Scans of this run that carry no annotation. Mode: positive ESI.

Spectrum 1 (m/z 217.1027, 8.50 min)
<mz>80.9476 82.9449 120.0693 128.0417 135.0986 136.0617 144.9707 148.0128 148.9793 154.9335 161.1041 176.0396 215.0960 217.1045</mz>
<intensity>0.185 0.102 0.055 0.083 0.052 0.083 0.074 0.055 0.083 0.052 0.052 0.095 0.092 1.000</intensity>

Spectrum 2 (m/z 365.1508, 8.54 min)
<mz>82.9462 89.0577 163.9090 168.0392 169.0216 182.8904 184.8902 197.0653 226.9470 233.9484 253.8950 336.0836 363.1830 363.2878</mz>
<intensity>0.421 0.333 0.456 0.404 0.386 0.404 0.807 0.439 0.509 0.561 0.386 0.456 1.000 0.404</intensity>

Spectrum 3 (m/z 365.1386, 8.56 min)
<mz>82.9465 91.9791 107.0715 158.9615 169.0307 184.8872 185.0851 226.9623 252.8876 308.8938 349.1628 356.1059 363.2022 365.1369</mz>
<intensity>0.066 0.063 0.069 0.122 0.079 0.101 0.061 0.114 0.071 0.119 0.069 0.063 0.079 1.000</intensity>

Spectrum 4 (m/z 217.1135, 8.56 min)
<mz>134.0757 160.0841 175.0871 200.1202 200.1673</mz>
<intensity>0.655 0.965 0.655 1.000 0.655</intensity>

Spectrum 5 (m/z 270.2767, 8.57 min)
<mz>98.0649 148.0868 163.1057 165.1153 170.1138 184.8861 214.1337 230.1395 230.2101 231.1201 231.1404 254.2457</mz>
<intensity>0.316 0.246 0.167 0.158 0.202 0.219 0.167 1.000 0.211 0.290 0.421 0.632</intensity>

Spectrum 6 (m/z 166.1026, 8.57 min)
<mz>80.9485 124.0868 125.0776 148.0848 149.1091</mz>
<intensity>0.031 1.000 0.125 0.045 0.033</intensity>

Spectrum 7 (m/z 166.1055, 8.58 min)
<mz>84.0440 124.0875 125.0680 125.0923 148.0942</mz>
<intensity>0.033 1.000 0.068 0.065 0.073</intensity>

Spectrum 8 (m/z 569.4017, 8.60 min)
<mz>158.9646 175.1321 184.8889 215.1407 244.1724 253.9195 273.6977 282.2773 283.2785 300.2930 311.2920 441.2957 443.2621 566.5527</mz>
<intensity>0.904 0.657 0.575 1.000 0.712 0.425 0.465 0.835 0.507 0.973 0.425 0.671 0.520 0.712</intensity>

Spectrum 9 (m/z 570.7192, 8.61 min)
<mz>81.0266 117.0790 117.0884 195.9793 215.1441 233.1780 242.8465 270.2787 282.2844 300.2943 447.2867 567.4451 568.5706 570.7211</mz>
<intensity>0.059 0.051 0.047 0.040 0.070 0.054 0.044 0.039 0.117 0.075 0.033 0.034 0.257 1.000</intensity>

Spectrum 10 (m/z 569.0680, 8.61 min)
<mz>81.0301 99.0833 103.0758 117.0885 175.1331 186.1177 265.2690 282.2850 300.2974 302.2143 310.3119 317.8770 344.7604 567.3679</mz>
<intensity>0.701 0.336 0.374 0.355 1.000 0.402 0.346 0.514 0.355 0.514 0.766 0.365 0.355 0.477</intensity>

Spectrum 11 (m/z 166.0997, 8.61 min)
<mz>84.0396 107.0625 109.0622 123.1182 124.0873 125.0745 148.0889 166.0974</mz>
<intensity>0.035 0.036 0.036 0.031 1.000 0.082 0.082 0.961</intensity>

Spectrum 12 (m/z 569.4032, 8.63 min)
<mz>99.0834 117.0880 157.1069 175.1248 186.1263 215.1464 226.9514 233.1743 273.1963 282.2761 300.2926 340.2332 430.2793 566.5795</mz>
<intensity>0.300 0.232 0.300 0.232 1.000 0.531 0.237 0.463 0.260 0.486 0.582 0.237 0.288 0.463</intensity>

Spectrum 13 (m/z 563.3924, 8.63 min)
<mz>75.0467 81.0311 117.0875 184.8848 215.1508 244.1595 267.1852 282.2755 317.8796 515.3504 560.5234 561.2471 561.3294 561.4200</mz>
<intensity>0.132 0.178 0.194 0.138 0.174 0.201 0.128 0.181 0.168 0.171 0.227 0.247 1.000 0.161</intensity>

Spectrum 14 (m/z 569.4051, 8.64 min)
<mz>117.0905 175.1282 215.1456 226.9476 233.1818 247.8305 248.1634 282.2873 300.2912 311.3145 468.3999 563.3509 566.5620 567.8694</mz>
<intensity>1.000 0.386 0.434 0.270 0.243 0.238 0.222 0.312 0.693 0.259 0.259 0.217 0.381 0.291</intensity>

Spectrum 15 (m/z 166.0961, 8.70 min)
<mz>80.9466 83.0561 84.0433 107.0562 123.0910 124.0867 125.0771 133.9398 139.0969 148.0896 150.0673 166.0979</mz>
<intensity>0.025 0.028 0.050 0.033 0.022 0.626 0.053 0.019 0.020 0.069 0.037 1.000</intensity>

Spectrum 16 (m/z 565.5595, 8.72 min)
<mz>81.0323 169.0327 184.8912 195.9768 226.9516 264.2701 281.1012 282.2810 283.2807 300.3089 310.3110 311.3033 430.9205 563.3726</mz>
<intensity>0.317 0.200 0.249 0.190 0.239 0.195 0.254 0.859 0.429 0.268 1.000 0.283 0.224 0.541</intensity>

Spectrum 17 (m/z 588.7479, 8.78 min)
<mz>81.0305 117.0894 157.1049 175.1279 186.1234 215.1433 233.1783 244.1688 247.8296 302.7081 313.1969 331.2248 387.2309 419.7310</mz>
<intensity>0.546 1.000 0.343 0.622 0.448 0.355 0.331 0.320 0.273 0.227 0.349 0.361 0.267 0.221</intensity>

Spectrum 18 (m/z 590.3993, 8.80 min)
<mz>81.0319 117.0923 157.1054 175.1333 186.1243 215.1468 233.1768 273.1922 389.2581 587.4929 587.5517 588.3887 588.5521 590.4019</mz>
<intensity>0.072 0.080 0.039 0.088 0.106 0.061 0.063 0.038 0.043 0.045 1.000 0.065 0.547 0.855</intensity>

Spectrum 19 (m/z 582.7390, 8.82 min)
<mz>81.0322 87.0434 117.0927 175.1332 184.8892 195.9625 208.9166 215.1440 228.8169 233.1729 273.1806 280.2698 337.1033 579.8961</mz>
<intensity>1.000 0.602 0.824 0.778 0.630 0.343 0.370 0.593 0.630 0.611 0.444 0.343 0.361 0.370</intensity>

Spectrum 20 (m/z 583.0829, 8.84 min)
<mz>81.0294 99.0809 117.0923 186.1265 195.9698 200.1328 215.1525 228.1433 233.1740 244.1707 273.1929 305.8661 337.1164 564.5763</mz>
<intensity>0.642 0.500 1.000 0.708 0.500 0.349 0.434 0.387 0.368 0.510 0.604 0.349 0.396 0.387</intensity>

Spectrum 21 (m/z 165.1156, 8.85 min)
<mz>121.0065 123.0912 124.0869 125.0497 125.0731 135.9683 147.0830 148.0862 149.0872</mz>
<intensity>0.036 0.079 1.000 0.033 0.079 0.048 0.036 0.290 0.037</intensity>

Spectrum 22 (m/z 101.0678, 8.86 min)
<mz>83.0861 101.0714</mz>
<intensity>0.143 1.000</intensity>

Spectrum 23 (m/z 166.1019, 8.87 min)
<mz>80.9472 82.0288 83.0612 107.0629 121.0718 124.0876 125.0836 125.1086 148.0866 159.0513 164.1237</mz>
<intensity>0.041 0.030 0.053 0.043 0.045 1.000 0.102 0.030 0.115 0.034 0.046</intensity>

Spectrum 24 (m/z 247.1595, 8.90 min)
<mz>80.9466 123.0940 124.0866 125.0907 148.0858 150.0839 165.1187 206.1418 207.1358 222.8688 247.1632</mz>
<intensity>0.037 0.032 1.000 0.120 0.082 0.033 0.058 0.074 0.036 0.038 0.150</intensity>

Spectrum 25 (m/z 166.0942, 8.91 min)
<mz>84.0459 124.0873 125.0782 148.0695 148.0867 149.0760 149.1043 166.0982</mz>
<intensity>0.091 0.966 0.061 0.031 0.059 0.038 0.034 1.000</intensity>

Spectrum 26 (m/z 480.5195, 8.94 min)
<mz>89.0614 109.1024 111.1199 167.0686 177.1027 217.0473 283.1754 303.1528 337.1024 337.1356 338.1062 411.0287 465.2765 480.5125</mz>
<intensity>0.087 0.077 0.087 0.068 0.070 0.087 0.096 0.075 0.267 0.068 0.089 0.089 0.087 1.000</intensity>

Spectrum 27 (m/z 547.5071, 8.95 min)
<mz>107.0712 117.0976 175.1375 184.8905 200.9576 216.9223 223.1817 295.8965 299.3460 386.9334 449.2278 484.1483 545.3687 547.5024</mz>
<intensity>0.191 0.250 0.178 0.329 0.204 0.178 0.316 0.316 0.184 0.237 0.263 0.191 0.329 1.000</intensity>

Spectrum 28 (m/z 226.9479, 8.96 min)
<mz>80.9499 82.9458 84.0452 90.9768 143.9591 158.9662 172.0918 185.1025 187.0969 200.1962</mz>
<intensity>0.056 0.043 0.058 1.000 0.082 0.327 0.067 0.056 0.043 0.058</intensity>

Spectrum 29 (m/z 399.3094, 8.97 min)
<mz>90.9741 120.9746 170.0024 181.0825 184.8908 215.0542 224.0976 233.0347 284.8108 329.1672 331.9477 374.3028 397.2961 399.3101</mz>
<intensity>0.065 0.068 0.081 0.059 0.117 0.065 0.090 0.059 0.124 0.074 0.065 0.063 0.072 1.000</intensity>

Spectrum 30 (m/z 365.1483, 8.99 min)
<mz>90.9556 90.9787 135.0937 158.9634 158.9913 161.1114 163.0790 184.8806 190.0208 194.9812 226.9402 260.0043 302.0211 363.1514</mz>
<intensity>0.271 1.000 0.212 0.932 0.229 0.212 0.263 0.373 0.237 0.212 0.432 0.237 0.263 0.280</intensity>

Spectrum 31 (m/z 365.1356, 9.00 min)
<mz>87.9797 90.9763 130.0285 134.0942 149.9047 184.8885 226.9506 270.8717 298.1225 317.8829 352.0438 362.2469 363.1878 365.1377</mz>
<intensity>0.039 0.131 0.044 0.057 0.039 0.100 0.200 0.041 0.052 0.039 0.063 0.065 0.039 1.000</intensity>

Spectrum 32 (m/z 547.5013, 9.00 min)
<mz>87.0441 129.0667 183.2138 195.9759 198.9783 211.0527 317.8693 320.8808 347.2520 393.0489 395.0116 412.9339 533.5405 547.5054</mz>
<intensity>0.165 0.103 0.107 0.130 0.103 0.100 0.115 0.123 0.100 0.100 0.100 0.107 0.184 1.000</intensity>

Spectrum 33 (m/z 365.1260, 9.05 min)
<mz>90.9750 170.0362 184.8870 209.0785 226.9521 252.8593 252.8831 253.8750 273.1376 279.9248 283.1147 307.1575 320.8581 346.1777</mz>
<intensity>0.545 0.228 0.325 0.203 1.000 0.195 0.683 0.228 0.285 0.195 0.195 0.203 0.244 0.236</intensity>

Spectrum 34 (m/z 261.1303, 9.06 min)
<mz>90.9772 126.0314 127.9828 143.0135 150.0871 153.0295 183.1059 217.0619 219.1417 220.9913 232.1459 246.1465 261.1326</mz>
<intensity>0.061 0.067 0.037 0.032 0.048 0.052 0.039 0.050 0.078 0.050 0.032 0.033 1.000</intensity>

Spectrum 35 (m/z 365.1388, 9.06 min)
<mz>79.0761 90.9773 121.0648 135.1202 158.9705 171.0727 184.8879 201.1495 205.0326 226.9505 229.1479 249.1097 307.1574 365.1347</mz>
<intensity>0.083 0.339 0.078 0.056 0.076 0.066 0.156 0.056 0.054 0.129 0.056 0.059 0.051 1.000</intensity>

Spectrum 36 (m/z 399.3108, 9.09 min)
<mz>90.9767 107.9696 161.0304 170.0364 183.1006 184.8865 204.9848 226.9532 233.0641 263.9605 290.0963 337.0999 397.2800 399.3113</mz>
<intensity>0.114 0.064 0.082 0.079 0.074 0.119 0.072 0.067 0.074 0.069 0.074 0.067 0.079 1.000</intensity>

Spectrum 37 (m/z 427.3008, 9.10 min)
<mz>90.9759 158.9671 175.0967 190.0183 190.8940 190.9117 196.2264 208.1472 218.2247 226.9516 261.1479 294.9430 425.2102 427.3015</mz>
<intensity>0.391 0.140 0.070 0.060 0.056 0.072 0.068 0.056 0.058 0.196 0.070 0.066 0.136 1.000</intensity>

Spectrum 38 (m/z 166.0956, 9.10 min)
<mz>84.0434 107.0603 114.0402 124.0871 125.0796 126.0817 148.0864 166.0983</mz>
<intensity>0.086 0.046 0.031 0.936 0.076 0.034 0.139 1.000</intensity>

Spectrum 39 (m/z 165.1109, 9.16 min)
<mz>83.0602 84.0437 107.0594 124.0875 125.0678 125.0865 138.0997 147.0891 148.0888</mz>
<intensity>0.091 0.111 0.079 1.000 0.032 0.088 0.031 0.033 0.172</intensity>

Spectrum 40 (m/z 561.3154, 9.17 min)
<mz>89.0602 90.9766 146.8833 158.9603 226.9511 233.0232 282.2820 310.1289 310.3187 327.3364 515.3311 559.2792 559.3778 559.5149</mz>
<intensity>0.105 0.289 0.108 0.187 0.219 0.143 0.157 0.102 0.117 0.184 0.163 0.111 1.000 0.989</intensity>

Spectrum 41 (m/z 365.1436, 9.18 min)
<mz>90.9769 123.0360 146.1143 158.9623 159.9693 173.9780 184.8888 197.0610 226.9533 230.0104 231.0182 252.8780 263.1956 365.1383</mz>
<intensity>0.224 0.069 0.058 0.223 0.052 0.042 0.072 0.053 0.339 0.044 0.053 0.058 0.050 1.000</intensity>

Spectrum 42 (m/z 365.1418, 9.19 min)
<mz>88.0470 90.9784 122.0245 123.0462 158.9620 159.9661 184.8913 191.0257 216.1365 226.9530 243.1211 267.1357 316.0887 365.1381</mz>
<intensity>0.034 0.158 0.045 0.027 0.258 0.027 0.118 0.027 0.030 0.259 0.029 0.032 0.028 1.000</intensity>

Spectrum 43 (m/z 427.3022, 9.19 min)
<mz>90.9764 181.0894 184.8876 215.9964 216.9262 226.9505 277.1403 294.9507 353.8164 393.2591 425.2094 425.2499 425.3600 427.3069</mz>
<intensity>0.115 0.054 0.130 0.067 0.099 0.137 0.054 0.050 0.065 0.061 0.112 0.081 0.056 1.000</intensity>

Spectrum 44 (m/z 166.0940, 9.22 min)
<mz>84.0452 124.0870 125.0808 148.0873 166.0971</mz>
<intensity>0.042 0.807 0.094 0.047 1.000</intensity>

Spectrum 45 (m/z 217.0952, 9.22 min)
<mz>80.9479 82.9453 90.9761 132.9922 145.9789 148.9825 153.0668 160.0303 177.0650 177.1035 204.8581</mz>
<intensity>1.000 0.242 0.500 0.192 0.121 0.192 0.137 0.115 0.137 0.192 0.143</intensity>

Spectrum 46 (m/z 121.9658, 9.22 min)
<mz>95.0584 107.0683 120.0821 121.9656</mz>
<intensity>0.079 0.052 0.062 1.000</intensity>

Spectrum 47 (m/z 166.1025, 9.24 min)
<mz>84.0455 107.0585 124.0872 125.0740 126.0883 148.0851</mz>
<intensity>0.059 0.042 1.000 0.096 0.031 0.064</intensity>

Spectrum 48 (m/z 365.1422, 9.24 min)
<mz>80.9509 90.9769 140.0677 158.9633 161.0240 162.9963 163.0720 184.8882 226.9540 235.0605 253.8820 255.0650 349.1584 365.1386</mz>
<intensity>0.040 0.119 0.042 0.303 0.040 0.037 0.048 0.066 0.339 0.040 0.040 0.037 0.073 1.000</intensity>

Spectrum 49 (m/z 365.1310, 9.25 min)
<mz>80.9450 90.9777 96.0435 117.0962 125.0852 158.9650 185.8935 226.9471 305.1584 307.1538 308.1619 318.8949 319.2811 363.1825</mz>
<intensity>0.200 0.594 0.153 0.158 0.147 1.000 0.121 0.758 0.121 0.179 0.168 0.137 0.126 0.416</intensity>

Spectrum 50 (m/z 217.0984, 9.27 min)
<mz>80.9479 82.9473 90.9789 176.1222 186.0966 201.0604 201.1169</mz>
<intensity>1.000 0.148 0.469 0.153 0.143 0.117 0.128</intensity>

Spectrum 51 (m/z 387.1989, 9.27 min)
<mz>105.0072 120.9876 137.0572 152.0790 169.0279 191.0134 262.3048 341.1973 342.0182 371.1258 385.1811 385.2573 385.2848 387.2000</mz>
<intensity>0.070 0.068 0.068 0.120 0.073 0.123 0.070 0.115 0.112 0.097 0.086 0.392 0.303 1.000</intensity>

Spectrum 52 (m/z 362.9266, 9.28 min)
<mz>90.9778 105.0032 158.9631 177.0542 195.1435 219.0410 226.9506 227.1850 243.1091 276.9412 286.1388 320.9481 361.0973 361.1575</mz>
<intensity>1.000 0.115 0.413 0.136 0.170 0.145 0.843 0.200 0.145 0.111 0.119 0.089 0.106 0.153</intensity>

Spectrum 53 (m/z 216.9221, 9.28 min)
<mz>80.9465 90.9559 90.9747 102.9551 123.0782 135.0927 145.0864 148.1123 148.9797 160.0483 173.9884 174.9783 192.0037 202.0953</mz>
<intensity>1.000 0.267 0.663 0.314 0.419 0.209 0.326 0.361 0.465 0.337 0.395 0.267 0.256 0.267</intensity>

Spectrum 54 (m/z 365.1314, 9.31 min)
<mz>90.9778 158.9700 162.9965 184.8789 202.8955 206.0450 226.9499 239.0900 253.0767 275.1644 311.1206 320.8602 363.1487 365.1354</mz>
<intensity>0.274 0.159 0.060 0.071 0.046 0.051 0.279 0.055 0.065 0.048 0.058 0.064 0.049 1.000</intensity>

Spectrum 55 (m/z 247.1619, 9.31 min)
<mz>80.9482 105.9854 124.0598 124.0878 125.0841 126.0282 148.0854 165.1081 189.1199 191.1171 227.8982 241.9421 247.1609</mz>
<intensity>0.032 0.031 0.074 1.000 0.036 0.045 0.119 0.063 0.041 0.034 0.050 0.053 0.143</intensity>

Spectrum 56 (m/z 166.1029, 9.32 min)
<mz>84.0440 124.0871 125.0820 148.0887 151.0155</mz>
<intensity>0.044 1.000 0.101 0.051 0.040</intensity>

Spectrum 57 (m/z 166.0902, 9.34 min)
<mz>83.0584 123.0873 124.0877 125.0832 126.0567 148.0889 149.0933 151.0103</mz>
<intensity>0.036 0.039 1.000 0.154 0.033 0.094 0.056 0.036</intensity>

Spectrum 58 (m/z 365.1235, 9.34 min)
<mz>90.9761 105.0329 126.0269 158.9648 162.9970 184.8896 195.9686 197.0586 223.1022 226.9465 253.9323 263.1052 277.1421 290.2061</mz>
<intensity>1.000 0.133 0.175 0.322 0.156 0.152 0.133 0.166 0.133 0.474 0.133 0.152 0.118 0.175</intensity>

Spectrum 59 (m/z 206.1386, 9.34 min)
<mz>80.9483 82.0531 83.0615 104.0450 148.0040 148.0849 165.1148 166.1093 167.0920 175.1053 189.0812 189.1006 190.1177 206.1362</mz>
<intensity>0.175 0.175 0.434 0.147 0.147 0.280 1.000 0.210 0.231 0.224 0.154 0.161 0.196 0.175</intensity>

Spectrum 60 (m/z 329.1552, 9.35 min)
<mz>80.0222 90.9765 107.9670 148.0047 158.9622 163.0000 184.8879 191.0163 191.9041 207.1292 263.9555 283.1624 313.1653 329.1595</mz>
<intensity>0.036 0.315 0.034 0.034 0.068 0.051 0.044 0.049 0.070 0.075 0.049 0.039 0.039 1.000</intensity>

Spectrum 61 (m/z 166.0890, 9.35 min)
<mz>83.0616 84.0430 123.0821 124.0871 125.0690 137.0713 148.0877 149.0921</mz>
<intensity>0.039 0.054 0.069 1.000 0.056 0.032 0.165 0.043</intensity>

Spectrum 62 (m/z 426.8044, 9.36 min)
<mz>90.9768 101.0720 158.9638 183.0648 184.8906 191.0179 226.9493 247.1399 277.9792 357.1891 359.1942 365.2266 378.9243 425.2149</mz>
<intensity>1.000 0.131 0.523 0.131 0.126 0.224 0.150 0.131 0.178 0.173 0.154 0.140 0.131 0.168</intensity>

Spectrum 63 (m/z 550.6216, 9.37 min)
<mz>83.0814 87.0452 90.9739 191.0154 216.9263 235.9066 298.3567 366.0118 411.8289 490.2885 507.4989 547.5564 548.4284 550.6296</mz>
<intensity>0.074 0.241 0.096 0.076 0.103 0.074 0.181 0.080 0.078 0.087 0.074 0.085 0.107 1.000</intensity>

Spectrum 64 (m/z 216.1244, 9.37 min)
<mz>80.9483 87.0585 87.9776 90.9767 135.0884 148.9357 158.1051 174.1031 176.1063 188.1261 216.1283</mz>
<intensity>1.000 0.100 0.156 0.462 0.162 0.131 0.225 0.231 0.125 0.306 0.213</intensity>

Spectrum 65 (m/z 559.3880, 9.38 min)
<mz>158.9630 203.1275 226.9474 338.1042 371.1583 388.9383 421.0774 448.9767 488.7842 515.3182 523.0811 556.4134 557.3270 557.3550</mz>
<intensity>0.500 0.474 1.000 0.461 0.553 0.474 0.448 0.448 0.697 0.829 0.461 0.671 0.711 0.539</intensity>

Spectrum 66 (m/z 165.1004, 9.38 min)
<mz>84.0458 107.0617 122.0620 123.0929 124.0873 125.0808 148.0849 149.0797</mz>
<intensity>0.100 0.055 0.032 0.079 1.000 0.056 0.286 0.033</intensity>

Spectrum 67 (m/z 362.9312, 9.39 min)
<mz>80.9466 90.9765 105.0359 126.0256 148.0146 158.9642 163.0820 175.0981 184.8891 191.0183 195.1278 226.9510 361.1502 361.1922</mz>
<intensity>0.159 0.785 0.114 0.098 0.098 0.626 0.098 0.098 0.110 0.163 0.110 1.000 0.366 0.118</intensity>

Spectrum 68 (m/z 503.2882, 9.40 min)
<mz>89.0517 152.0002 162.9956 166.0764 233.0298 237.1087 267.1368 457.2781 459.1431 462.0386 501.3361 501.3739 501.4746 503.2837</mz>
<intensity>0.081 0.094 0.202 0.083 0.113 0.081 0.097 0.091 0.094 0.102 0.124 0.164 0.116 1.000</intensity>

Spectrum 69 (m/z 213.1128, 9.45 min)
<mz>141.0725 152.0079 160.0895 170.0919 173.0867 173.1073 181.0595 184.1061 192.0200 213.1160</mz>
<intensity>0.064 0.061 0.088 0.068 0.078 0.084 0.091 0.101 0.095 1.000</intensity>

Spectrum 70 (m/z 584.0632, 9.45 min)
<mz>157.1252 195.9722 235.1592 235.9720 244.8492 320.8638 348.2314 371.9479 399.9262 416.9807 494.8971 581.2368 582.3684 584.0676</mz>
<intensity>0.152 0.393 0.111 0.121 0.121 0.186 0.118 0.139 0.198 0.118 0.121 0.130 1.000 0.774</intensity>

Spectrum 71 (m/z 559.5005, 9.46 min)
<mz>90.9768 123.0435 158.9654 184.8864 217.0895 226.9552 283.2934 337.1013 352.8640 355.1750 431.8660 457.2796 556.4008 557.3701</mz>
<intensity>0.656 0.516 1.000 0.578 0.500 0.954 0.516 0.594 0.453 0.500 0.547 0.500 0.516 0.922</intensity>

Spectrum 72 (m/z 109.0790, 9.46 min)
<mz>108.0541 108.0857 109.0762</mz>
<intensity>0.066 0.106 1.000</intensity>

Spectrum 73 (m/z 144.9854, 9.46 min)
<mz>121.9660 131.9611 144.9836</mz>
<intensity>1.000 0.141 0.409</intensity>

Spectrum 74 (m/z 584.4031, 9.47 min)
<mz>90.9778 147.0083 214.0266 263.9626 295.1508 399.9354 402.2187 469.9388 515.2488 581.2799 582.3723 582.7765 582.8664 584.3987</mz>
<intensity>0.351 0.242 0.194 0.303 0.256 0.190 0.232 0.204 0.208 0.422 1.000 0.265 0.474 0.976</intensity>

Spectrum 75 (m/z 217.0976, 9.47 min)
<mz>80.9475 87.9772 90.9767 136.0531 148.0709 160.0629 160.1076 173.1104 173.9835 174.1041 176.1003 186.1158 200.1104 202.0777</mz>
<intensity>1.000 0.153 0.229 0.344 0.160 0.183 0.145 0.160 0.305 0.183 0.183 0.137 0.321 0.283</intensity>

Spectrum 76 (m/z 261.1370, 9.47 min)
<mz>90.9756 109.0750 109.1052 126.0313 158.9655 163.0957 175.0940 189.1004 192.0892 200.1188 218.1417 227.1275 259.1491</mz>
<intensity>0.922 0.221 0.338 1.000 0.455 0.221 0.260 0.468 0.273 0.273 0.390 0.260 0.208</intensity>

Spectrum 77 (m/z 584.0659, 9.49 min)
<mz>157.1207 170.0251 290.7321 295.1233 321.9130 331.9467 362.0390 374.2211 386.9697 399.9443 494.9171 581.8722 582.3698 584.0684</mz>
<intensity>0.145 0.226 0.172 0.176 0.276 0.194 0.154 0.145 0.176 0.226 0.226 0.149 1.000 0.678</intensity>

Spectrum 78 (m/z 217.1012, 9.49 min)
<mz>80.9484 82.9438 90.9782 135.1246 144.0735 159.0931 175.1010 176.1295 177.1032 200.1188 200.1569 217.1035</mz>
<intensity>0.426 0.038 0.181 0.040 0.040 0.040 0.053 0.057 0.044 0.053 0.066 1.000</intensity>

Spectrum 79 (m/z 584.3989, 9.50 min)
<mz>206.1488 215.1635 226.9513 253.9302 263.9692 291.2350 399.9276 467.9300 494.8916 582.2621 582.2985 582.3690 582.8718 584.3979</mz>
<intensity>0.104 0.120 0.213 0.109 0.128 0.104 0.265 0.104 0.221 0.123 0.137 0.904 0.385 1.000</intensity>

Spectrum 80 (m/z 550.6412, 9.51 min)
<mz>184.8842 191.0134 195.9720 205.9300 216.9195 226.9518 246.1003 298.3479 371.2473 380.9371 504.9326 547.3603 548.3838 548.5709</mz>
<intensity>0.424 0.656 0.626 0.333 1.000 0.374 0.374 0.414 0.475 0.495 0.424 0.343 0.394 0.374</intensity>

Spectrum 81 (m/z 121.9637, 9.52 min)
<mz>80.9428 83.0462 115.9509 121.9663</mz>
<intensity>0.062 0.041 0.046 1.000</intensity>

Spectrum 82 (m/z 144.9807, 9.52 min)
<mz>121.9668 123.9656 131.9604 144.9829</mz>
<intensity>1.000 0.102 0.120 0.232</intensity>

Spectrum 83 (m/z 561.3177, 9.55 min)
<mz>158.9651 163.0037 185.1146 195.9826 212.0384 226.9490 255.0957 325.3256 336.8245 422.1749 559.1498 559.3794 559.5155 559.6798</mz>
<intensity>0.226 0.124 0.066 0.098 0.062 0.220 0.064 0.064 0.080 0.071 0.073 1.000 0.772 0.098</intensity>

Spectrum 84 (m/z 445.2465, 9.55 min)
<mz>83.0057 100.1152 163.0738 190.0177 195.9620 216.9260 298.0115 315.2708 318.9982 331.9433 399.2404 425.2234 443.2865 443.3344</mz>
<intensity>0.110 0.107 0.080 0.110 0.096 0.158 0.078 0.080 0.078 0.126 0.377 0.099 0.112 1.000</intensity>

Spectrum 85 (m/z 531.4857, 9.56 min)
<mz>87.9769 90.9766 147.0526 158.9659 163.1113 174.1032 226.9533 227.9525 362.9983 397.2377 454.9450 462.0203 473.0255 531.4847</mz>
<intensity>0.236 0.366 0.109 0.150 0.078 0.078 0.634 0.092 0.164 0.092 0.144 0.101 0.084 1.000</intensity>

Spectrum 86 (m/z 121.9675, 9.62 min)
<mz>79.0516 82.0641 105.0710 121.9666</mz>
<intensity>0.070 0.045 0.050 1.000</intensity>

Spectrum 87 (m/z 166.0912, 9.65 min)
<mz>83.0610 124.0874 125.0733 125.0851 148.0883</mz>
<intensity>0.041 1.000 0.045 0.049 0.087</intensity>

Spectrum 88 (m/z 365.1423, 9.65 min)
<mz>90.9772 121.0988 158.9644 197.0521 215.0681 226.9530 283.3314 295.1148 317.2048 331.1848 363.1724 363.2118 363.2507 365.1397</mz>
<intensity>0.336 0.047 0.357 0.037 0.037 0.143 0.045 0.063 0.038 0.044 0.048 0.042 0.056 1.000</intensity>

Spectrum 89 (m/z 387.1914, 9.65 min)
<mz>80.9472 105.0022 152.0032 158.9661 169.0330 170.0329 240.9785 255.1122 325.0451 341.1393 341.1956 371.2288 385.2557 385.3012</mz>
<intensity>0.233 0.222 0.143 0.153 0.317 0.217 0.143 0.143 0.180 0.153 0.259 0.143 1.000 0.249</intensity>

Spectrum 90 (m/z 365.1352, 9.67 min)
<mz>87.9815 90.9773 158.9686 163.0802 195.9736 209.0577 213.9249 226.9496 230.9918 294.9443 296.9756 297.1408 363.1365 365.1371</mz>
<intensity>0.038 0.156 0.159 0.042 0.036 0.031 0.033 0.297 0.033 0.055 0.031 0.033 0.047 1.000</intensity>

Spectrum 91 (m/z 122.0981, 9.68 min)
<mz>106.0600 122.0973</mz>
<intensity>0.088 1.000</intensity>

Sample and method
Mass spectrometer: impact
Study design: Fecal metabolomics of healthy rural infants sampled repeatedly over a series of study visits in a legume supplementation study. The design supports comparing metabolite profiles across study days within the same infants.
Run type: blank
Method: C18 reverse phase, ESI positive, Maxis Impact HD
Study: Malawi Legume Study
Accession: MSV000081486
